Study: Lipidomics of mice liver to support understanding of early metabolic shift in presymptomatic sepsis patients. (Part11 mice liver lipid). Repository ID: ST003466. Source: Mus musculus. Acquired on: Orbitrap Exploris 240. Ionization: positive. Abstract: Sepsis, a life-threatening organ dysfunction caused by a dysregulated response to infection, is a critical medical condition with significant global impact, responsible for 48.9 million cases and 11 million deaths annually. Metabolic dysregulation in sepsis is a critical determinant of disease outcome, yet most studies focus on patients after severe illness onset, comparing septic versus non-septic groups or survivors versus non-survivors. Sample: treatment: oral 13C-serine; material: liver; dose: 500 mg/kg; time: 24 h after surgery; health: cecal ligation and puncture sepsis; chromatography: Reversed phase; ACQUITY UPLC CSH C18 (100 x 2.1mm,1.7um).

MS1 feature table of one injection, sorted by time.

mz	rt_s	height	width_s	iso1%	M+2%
597.428	534	1.4e5	5	-	-
581.454	535	3.4e5	7	-	-
653.454	535	2.3e5	3	-	-
371.240	536	4.1e5	5	-	-
1104.171	536	2.5e5	6	-	-
432.280	536	1.9e5	6	-	-
746.509	536	3.6e5	7	44	-
222.112	536	2.8e5	64	-	-
704.519	537	2.7e5	3	-	-
832.582	537	7.1e5	9	-	-
745.594	538	1.4e6	9	-	-
986.538	538	8.9e5	11	66	-
941.558	538	7.0e5	11	-	-
1068.541	538	3.3e5	4	-	-
1019.560	539	5.9e5	10	-	-
1048.510	539	5.1e5	7	-	-
990.563	539	1.3e6	12	62	41
808.584	539	9.5e5	11	-	-
437.279	539	9.1e5	6	-	-
820.622	539	6.1e5	7	-	-
892.653	539	5.0e5	13	86	-
907.689	539	4.2e5	12	-	-
1263.889	540	8.6e5	7	-	-
1298.381	540	8.4e5	8	-	-
954.551	540	8.3e5	9	-	-
1304.364	540	7.0e5	7	137	-
208.647	540	6.1e5	8	-	-
976.525	540	5.2e5	11	-	-
883.052	540	5.1e5	3	-	-
887.569	541	1.1e6	6	96	-
227.451	541	6.5e5	8	-	-
1321.376	541	5.4e5	4	-	-
942.562	541	5.3e5	11	-	-
208.898	541	4.8e5	9	-	-
1273.380	541	1.2e6	6	72	-
1262.387	541	1.1e6	6	146	-
1305.369	541	9.7e5	7	-	-
1305.870	541	6.7e5	7	-	-
208.904	541	5.9e5	9	-	-
889.578	541	5.4e5	9	129	-
837.664	541	5.3e5	8	-	-
1313.358	541	5.0e5	7	-	-
914.542	542	1.3e6	7	-	-
208.654	542	1.0e6	10	-	-
875.564	542	9.7e5	8	-	-
921.562	542	8.8e5	11	-	-
1273.883	542	8.7e5	8	98	-
1271.375	542	8.6e5	8	-	-
847.095	542	6.7e5	9	63	-
1311.868	542	5.1e5	7	127	-
993.569	542	4.2e5	13	-	-
858.089	543	6.7e5	8	-	-
1274.886	543	6.5e5	5	-	-
1296.376	543	9.2e5	8	-	-
1264.393	543	6.6e5	7	-	-
769.557	543	6.4e5	14	-	-
903.574	543	6.0e5	8	-	-
916.544	544	5.5e5	11	-	-
738.582	544	3.5e5	7	-	-
1018.557	545	1.1e6	11	-	-
792.554	545	8.8e5	8	-	-
807.571	545	6.0e5	14	-	-
922.570	545	4.4e5	6	-	-
501.756	545	3.4e5	5	-	-
768.553	545	1.3e6	13	-	-
807.068	545	2.7e5	5	-	-
915.546	545	2.7e5	4	-	-
482.405	546	2.9e5	22	-	-
772.526	547	7.8e5	8	46	-
882.600	547	4.1e5	6	-	-
556.442	547	2.3e5	2	-	-
452.395	547	1.5e5	10	-	-
804.060	547	2.9e5	3	68	-
752.551	547	2.6e5	11	-	-
258.098	547	1.9e5	16	-	-
818.522	548	2.2e5	8	68	-
236.168	548	1.9e5	16	-	-
368.425	548	1.3e5	13	-	-
824.538	549	1.9e5	5	-	-
720.539	549	1.3e5	3	-	-
840.573	549	2.5e5	5	-	-
491.429	549	2.0e5	9	-	-
558.422	549	1.4e5	14	-	-
753.060	549	1.3e5	4	-	-
518.457	551	5.9e5	7	35	-
770.605	551	5.2e5	13	49	-
490.426	551	5.8e5	9	-	-
350.893	551	2.5e5	17	-	-
532.473	551	2.3e5	9	48	-
637.480	551	1.3e5	9	-	-
632.525	551	1.3e5	9	-	-
546.488	552	4.5e5	8	50	-
473.399	552	3.0e5	8	29	-
288.922	554	2.8e5	14	-	-
214.918	554	2.6e5	19	-	-
543.340	554	1.2e5	6	-	-
282.905	555	2.9e5	20	-	-
581.455	555	3.5e5	10	41	-
1194.818	557	3.0e5	9	76	-
1215.746	557	2.6e5	9	73	-
